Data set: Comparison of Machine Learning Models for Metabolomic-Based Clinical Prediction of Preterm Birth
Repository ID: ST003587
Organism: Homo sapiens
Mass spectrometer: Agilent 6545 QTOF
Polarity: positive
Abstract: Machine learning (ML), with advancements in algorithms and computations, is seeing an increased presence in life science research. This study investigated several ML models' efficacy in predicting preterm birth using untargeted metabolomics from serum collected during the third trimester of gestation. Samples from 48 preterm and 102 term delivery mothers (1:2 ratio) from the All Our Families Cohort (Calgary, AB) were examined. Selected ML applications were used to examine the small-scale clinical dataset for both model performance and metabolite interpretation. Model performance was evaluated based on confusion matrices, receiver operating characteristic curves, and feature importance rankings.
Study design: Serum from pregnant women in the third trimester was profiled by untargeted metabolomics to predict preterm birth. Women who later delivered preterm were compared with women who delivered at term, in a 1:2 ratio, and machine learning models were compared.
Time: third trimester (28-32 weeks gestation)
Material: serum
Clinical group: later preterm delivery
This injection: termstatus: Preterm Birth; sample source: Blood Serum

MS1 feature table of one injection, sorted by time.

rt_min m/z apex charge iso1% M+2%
8.96 309.145 4.8e2 - - -
8.96 447.195 9.1e2 - - -
8.96 644.401 6.1e2 2 66 -
8.96 303.192 4.8e2 - - -
8.97 235.166 2.5e3 1 16 -
8.97 520.320 1.2e3 2 54 -
8.97 319.150 9.9e2 - - -
8.97 622.388 7.5e2 - - -
8.97 420.257 6.3e2 - - -
8.97 153.127 4.8e2 - - -
8.97 249.182 6.6e2 - - -
8.97 144.586 5.0e2 - - -
8.98 135.116 5.8e2 - - -
8.98 191.179 1.4e3 - - -
8.98 274.179 7.7e2 - - -
8.99 455.166 6.6e2 - - -
9.00 135.080 9.7e2 - - -
9.00 183.080 9.5e2 - - -
9.00 281.137 8.7e2 - - -
9.00 91.054 5.6e2 - - -
9.00 458.252 5.6e2 - - -
9.00 499.162 4.9e2 - - -
9.00 227.082 2.5e3 2 25 -
9.00 119.085 2.5e3 - - -
9.00 846.440 1.1e3 1 45 -
9.00 498.809 8.0e2 - - -
9.01 867.369 7.1e2 1 46 -
9.01 490.288 2.0e3 1 30 -
9.01 285.203 1.3e3 - - -
9.01 247.596 1.1e3 - - -
9.01 234.148 1.1e3 - - -
9.01 363.176 5.4e2 - - -
9.02 253.631 1.5e3 2 29 -
9.02 558.418 5.0e2 - - -
9.02 498.307 1.5e3 1 21 -
9.02 600.375 7.2e2 2 68 -
9.02 295.188 4.9e2 - - -
9.03 393.221 2.1e3 1 18 -
9.04 569.327 1.4e3 1 36 -
9.05 369.226 2.3e3 1 21 -
9.05 224.604 1.1e3 2 25 -
9.05 495.829 5.3e2 - - -
9.05 379.171 8.3e2 - - -
9.06 542.324 1.9e3 1 21 -
9.06 290.638 6.1e2 - - -
9.06 564.303 6.1e2 - - -
9.06 176.143 2.3e3 1 14 -
9.06 476.294 1.9e3 - - -
9.07 239.161 9.8e2 - - -
9.07 578.361 7.7e2 - - -
9.07 212.200 6.1e2 - - -
9.07 359.218 1.4e3 - - -
9.07 247.166 9.0e2 - - -
9.07 473.817 5.9e2 - - -
9.07 224.143 5.4e2 - - -
9.08 476.796 9.6e2 2 36 -
9.09 454.281 2.4e3 2 46 -
9.09 198.185 1.5e3 - - -
9.09 122.096 9.0e2 - - -
9.09 279.192 7.8e2 - - -
9.09 121.088 5.6e2 - - -
9.09 578.863 5.0e2 - - -
9.10 220.167 9.3e2 - - -
9.10 451.803 6.9e2 - - -
9.10 514.392 4.8e2 - - -
9.11 241.119 6.2e2 - - -
9.12 190.159 2.1e3 1 17 -
9.12 219.137 6.5e2 - - -
9.12 335.181 6.5e2 - - -
9.12 269.171 5.1e2 - - -
9.13 274.179 2.6e3 1 18 -
9.13 197.593 6.7e2 - - -
9.13 329.171 5.3e2 - - -
9.13 500.638 4.7e2 - - -
9.13 307.223 7.0e2 - - -
9.14 556.349 6.5e2 2 63 -
9.14 276.195 5.5e2 - - -
9.14 238.170 5.1e2 - - -
9.14 432.268 2.8e3 - - -
9.14 323.154 1.1e3 - - -
9.15 494.322 8.8e2 - - -
9.16 255.156 5.8e2 - - -
9.16 518.322 2.8e3 - - -
9.16 278.638 9.7e2 2 37 -
9.17 335.160 2.9e3 - - -
9.17 432.770 1.2e3 2 34 -
9.17 540.304 9.1e2 - - -
9.17 637.393 5.9e2 - - -
9.18 303.192 1.9e3 - - -
9.18 425.212 1.7e3 1 23 -
9.18 259.166 6.8e2 - - -
9.18 407.777 5.3e2 - - -
9.18 275.161 8.1e2 - - -
9.18 534.335 5.9e2 - - -
9.19 336.164 5.6e2 - - -
9.19 410.757 1.1e3 2 37 -
9.19 476.325 8.4e2 - - -
9.19 327.212 5.4e2 - - -
9.19 153.572 4.8e2 - - -
9.19 104.106 4.8e2 - - -
9.20 290.638 2.9e3 2 36 -
9.20 429.790 5.8e2 2 61 -
9.21 495.189 1.4e3 1 29 -
9.21 324.141 9.3e2 - - -
9.21 512.216 8.1e2 - - -
9.21 242.618 7.5e2 - - -
9.21 540.246 6.0e2 - - -
9.22 135.116 1.7e3 - - -
9.22 365.170 1.1e3 - - -
9.22 353.207 1.0e3 - - -
9.22 831.415 7.6e2 1 43 -
9.22 445.278 3.0e3 1 24 -
9.22 797.521 8.4e2 - - -
9.22 209.189 8.3e2 - - -
9.22 297.242 7.5e2 - - -
9.23 242.116 2.9e3 - - -
9.23 360.309 1.7e3 - - -
9.23 427.267 1.5e3 - - -
9.23 483.225 9.4e2 - - -
9.23 489.241 6.7e2 - - -
9.23 462.303 6.4e2 - - -
9.23 235.166 2.1e3 - - -
9.23 253.215 1.0e3 - - -
9.23 175.604 5.8e2 - - -
9.23 249.145 5.7e2 - - -
9.24 319.187 5.2e2 - - -
9.24 410.255 2.7e3 - - -
9.24 615.380 6.7e2 - - -
9.25 593.869 6.9e2 2 39 -
9.26 571.354 1.6e3 - - -
9.26 511.286 1.6e3 1 24 -
9.26 289.236 6.5e2 - - -
9.26 315.191 6.3e2 - - -
9.26 145.122 5.9e2 - - -
9.27 397.255 3.1e3 1 19 -
9.27 593.366 1.0e3 - - -
9.28 195.101 6.3e2 - - -
9.28 186.185 3.1e3 1 10 -
9.29 388.242 2.4e3 2 40 -
9.29 753.494 1.7e3 1 37 -
9.29 310.200 1.4e3 - - -
9.29 227.200 1.2e3 - - -
9.29 546.863 5.6e2 - - -
9.29 265.178 5.4e2 - - -
9.30 305.207 9.0e2 - - -
9.30 571.856 7.5e2 2 42 -
9.30 200.200 5.8e2 - - -
9.30 208.167 5.3e2 - - -
9.30 237.145 4.9e2 - - -
9.30 199.169 6.2e2 - - -
9.30 376.304 5.4e2 - - -
9.31 295.189 6.9e2 - - -
9.31 111.116 4.7e2 - - -
9.32 358.257 7.2e2 - - -
9.33 379.171 5.5e2 - - -
9.33 549.341 2.0e3 2 56 -
9.34 431.296 2.6e3 1 25 -
9.34 516.304 2.0e3 1 26 -
9.35 266.639 1.9e3 2 30 -
9.36 709.469 3.1e3 - - -
9.36 445.197 6.4e2 - - -
9.36 261.181 6.0e2 - - -
9.37 366.229 7.7e2 - - -
9.37 651.409 5.1e2 - - -
9.37 326.196 1.8e3 - - -
9.37 317.208 5.2e2 - - -
9.38 335.161 3.5e3 1 21 -
9.38 354.226 1.9e3 1 22 -
9.38 365.171 1.3e3 - - -
9.38 745.353 9.8e2 1 30 -
9.38 227.083 8.3e2 - - -
9.39 710.471 9.9e2 - - -
9.39 460.267 8.3e2 - - -
9.39 851.394 5.9e2 - - -
9.39 415.210 2.9e3 1 25 -
9.39 511.286 1.2e3 1 30 -
9.39 453.165 8.3e2 - - -
9.39 629.396 4.8e2 - - -
9.40 527.328 2.5e3 - - -
9.40 353.228 9.7e2 - - -
9.41 329.207 1.9e3 1 22 -
9.42 524.850 7.5e2 - - -
9.42 363.176 5.2e2 - - -
9.43 439.228 2.2e3 1 24 -
9.43 506.318 7.4e2 - - -
9.43 439.263 5.5e2 - - -
9.43 528.331 5.5e2 - - -
9.44 186.185 1.4e3 - - -
9.44 349.197 9.5e2 - - -
9.44 276.195 2.1e3 1 21 -
9.44 527.830 1.3e3 - - -
9.44 502.837 1.1e3 - - -
9.44 291.155 8.9e2 - - -
9.44 298.200 7.2e2 - - -
9.45 326.231 5.3e2 - - -
9.45 660.486 5.2e2 - - -
9.45 281.173 6.3e2 - - -
9.46 485.144 1.6e3 1 23 -
9.46 666.443 1.2e3 1 24 -
9.46 367.207 8.7e2 - - -
9.48 513.243 8.4e2 - - -
9.48 478.291 6.6e2 - - -
9.48 505.817 1.5e3 - - -
9.48 472.310 5.8e2 - - -
9.48 143.959 5.1e2 - - -
9.49 325.176 8.1e2 - - -
9.49 337.103 2.1e3 1 19 -
9.49 480.824 9.9e2 2 61 -
9.49 333.166 5.0e2 - - -
9.50 607.383 5.0e2 - - -
9.50 644.401 8.4e2 - - -
9.50 387.269 6.2e2 - - -
9.51 346.132 1.2e3 - - -
9.52 359.218 1.3e3 1 26 -
9.52 239.127 7.9e2 - - -
9.52 348.129 7.7e2 - - -
9.52 502.291 5.2e2 - - -
9.53 317.171 2.2e3 - - -
9.53 368.114 1.5e3 - - -
9.53 311.196 8.3e2 - - -
9.53 604.291 5.3e2 - - -
9.53 307.166 4.8e2 - - -
9.53 293.171 4.7e2 - - -
9.53 370.111 8.1e2 - - -
9.54 279.156 2.4e3 - - -
9.54 484.305 6.4e2 - - -
9.54 288.633 6.9e2 - - -
9.54 233.151 6.6e2 - - -
9.54 287.632 5.3e2 - - -
9.55 283.187 7.1e2 - - -
9.55 644.902 6.0e2 - - -
9.55 616.460 5.1e2 - - -
9.55 482.322 2.6e3 - - -
9.56 200.200 9.0e2 - - -
9.56 504.304 8.8e2 - - -
9.56 590.319 5.6e2 - - -
9.57 260.638 8.2e2 2 38 -
9.58 566.320 2.4e3 1 31 -
9.58 568.337 1.6e3 1 30 -
9.58 303.646 5.9e2 - - -
9.58 291.646 1.8e3 2 34 -
9.58 357.277 1.2e3 - - -
9.59 450.297 7.3e2 2 46 -
9.59 373.197 9.1e2 - - -
9.59 299.182 5.7e2 - - -
9.60 622.388 1.3e3 1 37 -
9.60 458.811 1.2e3 2 48 -
9.61 347.161 1.2e3 - - -
9.62 440.279 6.1e2 - - -
9.62 619.910 5.4e2 - - -
9.63 347.180 9.2e2 - - -
9.63 157.084 9.0e2 - - -
9.63 189.090 5.6e2 - - -
9.63 201.976 5.0e2 - - -
9.63 481.275 2.1e3 1 24 -
9.63 325.197 4.7e2 - - -
9.64 600.876 1.1e3 2 40 -
9.64 168.578 8.0e2 - - -
9.64 485.309 7.6e2 - - -
9.64 597.897 5.8e2 - - -
9.64 285.101 5.6e2 - - -
9.64 249.182 1.4e3 - - -
9.64 271.136 9.0e2 - - -
9.64 547.283 8.6e2 - - -
9.64 367.207 7.1e2 - - -
9.64 333.166 6.3e2 - - -
9.64 311.125 6.0e2 - - -
9.65 500.273 1.4e3 1 32 -
9.65 313.096 1.2e3 - - -
9.65 258.623 1.0e3 - - -
9.65 548.274 1.0e3 1 28 -
9.65 855.562 9.7e2 - - -
9.65 282.623 8.2e2 - - -
9.65 335.218 7.4e2 - - -
9.65 448.288 6.3e2 - - -
9.65 319.224 4.8e2 - - -
9.66 436.798 1.0e3 - - -
9.66 622.890 7.6e2 - - -
9.66 259.128 6.1e2 - - -
9.66 252.126 5.6e2 - - -
9.66 600.375 1.8e3 - - -
9.66 572.434 5.7e2 - - -
9.67 578.362 2.3e3 2 62 -
9.67 524.272 9.4e2 - - -
9.67 423.197 7.9e2 - - -
9.67 428.284 4.8e2 - - -
9.67 270.623 9.7e2 - - -
9.67 437.300 5.7e2 - - -
9.68 293.150 3.1e3 1 18 -
9.68 503.321 5.7e2 - - -
9.69 334.197 2.3e3 - - -
9.69 140.068 2.1e3 - - -
9.69 294.205 6.2e2 - - -
9.69 271.168 5.8e2 - - -
9.69 303.646 2.0e3 2 29 -
9.69 695.449 5.5e2 - - -
9.69 576.385 5.3e2 - - -
9.70 627.297 2.8e3 - - -
9.70 281.642 5.5e2 - - -
9.70 678.294 4.7e2 - - -
9.71 287.632 1.4e3 2 36 -
9.71 563.311 1.1e3 - - -
9.71 651.426 7.7e2 - - -
9.71 271.657 7.0e2 - - -
9.71 546.794 6.6e2 1 51 102
9.71 564.306 5.6e2 - - -
9.71 642.245 5.0e2 - - -
9.71 288.632 3.0e3 2 46 -
9.71 801.986 2.4e3 2 91 -
9.71 604.290 1.7e3 1 26 -
9.71 811.536 1.7e3 - - -
9.71 289.631 1.3e3 2 39 -
9.71 558.292 1.2e3 2 40 -
9.71 798.977 1.1e3 2 88 -
9.71 619.254 8.0e2 1 32 -
9.71 575.884 7.4e2 - - -
9.71 844.473 5.4e2 2 101 -
9.71 483.247 4.7e2 - - -
9.72 548.297 1.2e3 2 55 -
9.72 550.301 7.3e2 2 57 -
9.72 835.979 5.0e2 2 62 -
9.72 287.129 1.4e3 - - -
9.72 813.985 1.3e3 2 88 -
9.72 621.279 1.1e3 - - -
9.72 825.985 8.0e2 2 93 -
9.72 810.976 7.0e2 2 77 -
9.72 560.296 6.8e2 2 47 -
9.73 607.401 1.2e3 1 33 -
9.73 559.294 8.3e2 - - -
9.74 551.311 2.6e3 2 64 -
9.74 563.374 2.2e3 1 23 -
9.74 563.813 6.4e2 - - -
9.74 300.633 1.2e3 - - -
9.75 634.306 7.9e2 - - -
9.75 812.539 7.2e2 - - -
9.75 628.298 8.4e2 - - -
9.75 972.575 8.3e2 1 60 -
9.75 514.392 5.9e2 - - -
9.76 519.348 3.0e3 - - -
9.76 556.850 1.7e3 2 40 -
9.76 651.296 6.9e2 - - -
9.76 470.367 8.0e2 - - -
9.76 414.785 7.4e2 - - -
9.76 341.207 7.2e2 - - -
9.76 497.270 6.0e2 - - -
9.77 418.266 5.3e2 - - -
9.77 553.871 9.6e2 2 58 -
9.78 426.340 6.2e2 - - -
9.79 533.364 3.4e3 - - -
9.79 219.195 2.3e3 1 17 -
9.79 379.172 1.1e3 - - -
9.79 236.221 9.7e2 - - -
9.79 382.314 4.8e2 - - -
9.79 471.287 5.3e2 - - -
9.80 314.340 6.4e2 - - -
9.80 264.252 5.8e2 - - -
9.80 325.176 5.0e2 - - -
9.80 556.349 3.1e3 - - -
9.80 327.212 7.1e2 - - -
9.81 363.176 7.7e2 - - -
9.81 471.622 5.7e2 - - -
9.81 454.290 1.4e3 1 34 -
9.81 495.254 6.2e2 - - -
9.82 767.510 2.6e3 1 32 -
9.82 249.182 1.3e3 - - -
9.82 347.161 1.1e3 - - -
9.82 695.436 6.1e2 2 73 -
9.83 149.023 8.2e2 - - -
9.83 223.104 5.0e2 - - -
9.84 531.858 1.4e3 2 57 -
9.84 261.181 4.7e2 - - -
9.84 437.192 2.9e3 - - -
9.84 202.590 1.6e3 2 25 -
9.84 347.181 1.5e3 1 20 -
9.84 179.588 6.8e2 - - -
9.84 392.772 5.1e2 - - -
9.85 395.249 2.8e3 - - -
9.85 391.162 1.8e3 1 22 -
9.85 307.187 8.1e2 - - -
9.85 673.923 6.2e2 - - -
9.86 311.197 1.8e3 1 19 -
9.86 372.345 1.3e3 - - -
9.86 438.195 7.2e2 - - -
9.86 315.230 5.0e2 - - -
9.86 673.422 9.0e2 - - -
9.86 295.165 6.5e2 - - -
9.87 379.207 1.3e3 1 25 -
9.87 395.751 1.1e3 2 37 -
9.87 263.197 7.2e2 - - -
9.87 232.166 5.3e2 - - -
9.87 111.020 5.1e2 - - -
9.89 508.337 4.9e2 - - -
9.90 515.312 4.8e2 - - -
9.90 297.145 6.7e2 - - -
9.90 456.611 5.9e2 3 78 -
9.90 397.233 5.8e2 - - -
9.91 271.187 2.9e3 1 15 -
9.91 512.824 2.7e3 - - -
9.92 381.223 8.3e2 - - -
9.92 251.126 5.1e2 - - -
